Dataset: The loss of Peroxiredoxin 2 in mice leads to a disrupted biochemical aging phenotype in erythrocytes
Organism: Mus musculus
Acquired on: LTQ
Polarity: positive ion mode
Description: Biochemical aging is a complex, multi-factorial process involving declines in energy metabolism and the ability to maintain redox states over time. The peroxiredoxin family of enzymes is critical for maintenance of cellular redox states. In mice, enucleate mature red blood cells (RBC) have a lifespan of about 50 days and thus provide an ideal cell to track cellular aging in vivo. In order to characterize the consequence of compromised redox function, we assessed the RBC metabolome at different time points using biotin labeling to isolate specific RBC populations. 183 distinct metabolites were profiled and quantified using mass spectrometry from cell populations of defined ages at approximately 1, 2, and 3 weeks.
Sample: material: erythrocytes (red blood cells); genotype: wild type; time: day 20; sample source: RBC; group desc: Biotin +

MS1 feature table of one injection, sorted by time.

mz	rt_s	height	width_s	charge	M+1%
599.9	213	2.3e4	2	-	-
612.1	213	2.3e4	3	-	-
563.0	213	2.1e4	2	-	-
414.1	213	2.0e4	2	-	-
400.4	213	2.0e4	2	-	-
340.0	213	2.0e4	5	-	-
268.1	213	1.9e4	2	-	-
408.7	213	1.6e4	3	-	-
450.8	213	1.6e4	4	-	-
608.1	213	1.5e4	3	-	-
761.1	213	1.1e4	1	1	43
320.4	213	1.0e4	3	-	-
315.1	214	8.8e4	3	-	-
594.2	214	8.0e4	2	-	-
595.9	214	7.7e4	1	-	-
445.0	214	6.9e4	3	-	-
448.1	214	6.8e4	3	1	42
595.0	214	6.1e4	3	-	-
314.2	214	5.7e4	2	-	-
424.2	214	4.8e4	3	-	-
416.2	214	4.7e4	2	-	-
219.1	214	4.3e4	5	-	-
426.2	214	3.7e4	3	-	-
427.2	214	3.3e4	4	-	-
330.9	214	2.8e4	4	1	35
604.9	214	2.6e4	2	-	-
289.1	214	2.5e4	4	-	-
463.5	214	2.4e4	3	-	-
431.5	214	2.3e4	2	-	-
449.5	214	2.2e4	3	-	-
292.1	214	1.8e4	6	-	-
462.1	214	1.7e4	3	-	-
374.4	214	1.4e4	4	-	-
338.2	214	1.3e4	5	-	-
420.3	214	1.2e4	5	-	-
442.2	214	1.2e4	4	-	-
402.2	214	1.1e4	3	-	-
240.0	214	8.4e4	3	-	-
241.0	214	7.4e4	2	-	-
425.2	214	5.2e4	3	-	-
415.2	214	4.8e4	2	-	-
385.0	214	3.1e4	2	-	-
591.7	214	2.6e4	2	-	-
606.0	214	2.4e4	1	-	-
602.8	214	2.4e4	2	-	-
443.6	214	1.9e4	2	-	-
407.3	214	1.6e4	15	-	-
389.1	214	1.3e4	2	-	-
387.3	214	1.1e4	3	-	-
660.2	214	1.1e4	5	-	-
437.0	214	1.0e4	2	-	-
239.2	214	7.9e4	2	-	-
578.1	214	4.2e4	2	-	-
226.2	214	3.5e4	2	-	-
444.3	214	3.3e4	4	-	-
140.2	214	2.6e4	3	-	-
281.1	214	2.5e4	2	-	-
363.7	214	2.4e4	3	-	-
422.4	214	2.3e4	3	-	-
398.0	214	2.2e4	3	-	-
238.2	214	1.5e4	6	-	-
332.9	214	1.3e4	4	-	-
459.0	214	1.2e4	2	-	-
277.1	214	1.2e4	7	-	-
311.9	215	2.8e4	4	-	-
696.3	215	2.2e4	1	-	-
265.1	215	1.5e4	9	-	-
363.2	215	1.4e4	6	-	-
562.1	215	1.2e4	3	-	-
340.8	215	1.1e4	3	-	-
584.9	215	1.1e4	3	1	52
520.1	215	1.1e4	6	-	-
464.1	215	6.4e4	3	1	32
357.3	215	3.3e4	2	1	29
298.0	215	3.2e4	2	-	-
311.0	215	3.0e4	4	-	-
328.2	215	1.3e4	3	-	-
291.1	215	1.3e4	4	-	-
212.1	216	4.4e4	3	-	-
364.3	216	2.1e4	1	-	-
441.2	216	1.4e4	2	-	-
249.1	216	1.2e4	21	-	-
332.1	216	1.0e4	7	-	-
164.1	216	5.2e4	77	-	-
300.2	217	1.8e4	11	-	-
257.0	217	1.8e4	7	-	-
259.4	217	1.1e4	2	-	-
478.2	217	1.2e4	2	1	39
385.4	217	1.1e4	6	-	-
343.2	218	3.5e4	2	-	-
344.2	218	2.5e4	2	1	38
118.2	218	2.2e4	20	-	-
355.3	218	1.1e4	8	-	-
342.4	218	9.9e3	5	-	-
224.1	218	3.2e4	39	-	-
124.1	218	7.5e4	72	-	-
190.1	218	7.4e4	3	-	-
369.4	218	1.2e4	9	-	-
812.6	218	1.1e4	3	-	-
379.2	219	6.0e4	2	1	30
378.1	219	3.9e4	2	-	-
208.1	219	2.5e4	10	-	-
296.5	219	1.6e4	4	-	-
178.1	219	3.0e4	74	-	-
377.0	219	1.9e4	2	-	-
370.8	219	1.7e4	2	-	-
740.4	219	1.1e4	3	-	-
408.2	219	1.1e4	3	-	-
464.0	220	6.3e4	2	1	25
386.3	220	2.7e4	2	-	-
409.0	220	2.6e4	5	-	-
522.8	220	1.0e4	2	-	-
194.2	220	5.0e4	9	-	-
162.1	220	2.4e4	16	-	-
170.1	221	3.6e4	76	-	-
806.8	221	1.1e4	5	-	-
520.1	221	1.0e4	2	1	36
427.2	222	1.4e4	3	-	-
338.0	222	1.3e4	6	-	-
804.9	222	1.3e4	2	-	-
367.2	223	1.3e4	6	-	-
319.1	223	3.7e4	2	1	31
401.4	223	3.6e4	4	-	-
392.2	223	2.1e4	3	-	-
121.1	223	1.9e4	34	-	-
810.3	223	1.6e4	18	-	-
176.1	224	3.4e4	8	-	-
416.5	224	1.4e4	4	-	-
345.2	224	2.0e4	3	-	-
248.1	224	1.2e4	8	-	-
344.1	224	1.1e4	4	-	-
400.2	224	9.9e3	7	-	-
805.3	225	1.9e4	14	1	36
416.1	225	1.0e4	4	-	-
143.2	226	3.4e4	17	-	-
160.2	226	2.6e4	22	-	-
208.3	226	2.5e4	2	-	-
370.5	226	1.0e4	3	-	-
240.1	226	4.9e4	3	-	-
411.7	227	7.8e4	13	1	36
321.2	227	5.2e4	3	-	-
423.2	227	4.2e4	2	1	38
190.0	227	8.2e4	2	-	-
411.1	227	8.0e4	7	1	38
430.1	227	4.3e4	2	1	39
410.1	227	3.1e4	24	-	-
300.0	227	2.7e4	2	-	-
284.1	227	2.4e4	3	-	-
322.2	227	2.1e4	4	-	-
414.5	227	1.6e4	4	-	-
266.0	227	1.4e4	3	-	-
428.1	227	1.4e4	4	-	-
421.4	227	1.3e4	2	-	-
806.9	227	1.0e4	2	-	-
298.9	228	6.4e4	2	-	-
289.9	228	3.8e4	2	1	32
298.0	228	3.3e4	3	-	-
408.5	228	3.0e4	3	-	-
297.1	228	2.7e4	7	-	-
407.3	228	2.2e4	3	-	-
311.2	228	2.1e4	2	-	-
312.1	228	2.1e4	3	-	-
292.0	228	1.9e4	2	-	-
294.0	228	1.5e4	3	-	-
101.2	228	6.2e4	2	-	-
163.1	228	3.9e4	36	-	-
462.1	228	1.8e4	3	-	-
326.3	228	1.4e4	3	-	-
282.0	228	1.3e4	4	-	-
293.1	228	1.3e4	4	-	-
347.2	228	1.1e4	3	-	-
826.4	228	1.1e4	3	-	-
565.9	228	1.1e4	3	-	-
345.2	228	2.0e4	3	-	-
346.2	228	1.3e4	9	-	-
459.4	228	9.9e3	4	-	-
361.2	229	5.7e4	2	-	-
383.3	229	4.3e4	2	-	-
360.3	229	3.9e4	2	-	-
362.2	229	2.9e4	1	1	39
384.3	229	2.3e4	2	-	-
381.2	229	1.6e4	2	-	-
399.3	229	1.6e4	4	-	-
310.3	229	9.8e3	7	-	-
376.2	229	6.9e4	1	-	-
382.3	229	3.4e4	2	-	-
359.3	229	3.0e4	2	-	-
319.1	229	2.3e4	3	-	-
336.3	230	1.7e4	9	-	-
445.2	230	3.6e4	2	1	25
375.2	230	1.7e4	2	-	-
390.4	230	1.1e4	3	-	-
393.1	230	2.4e4	4	-	-
392.1	230	2.0e4	3	-	-
453.4	230	1.8e4	4	-	-
398.2	230	1.3e4	6	-	-
489.4	230	1.2e4	2	-	-
329.3	231	2.2e4	5	-	-
452.3	231	1.9e4	2	-	-
457.9	231	1.3e4	3	-	-
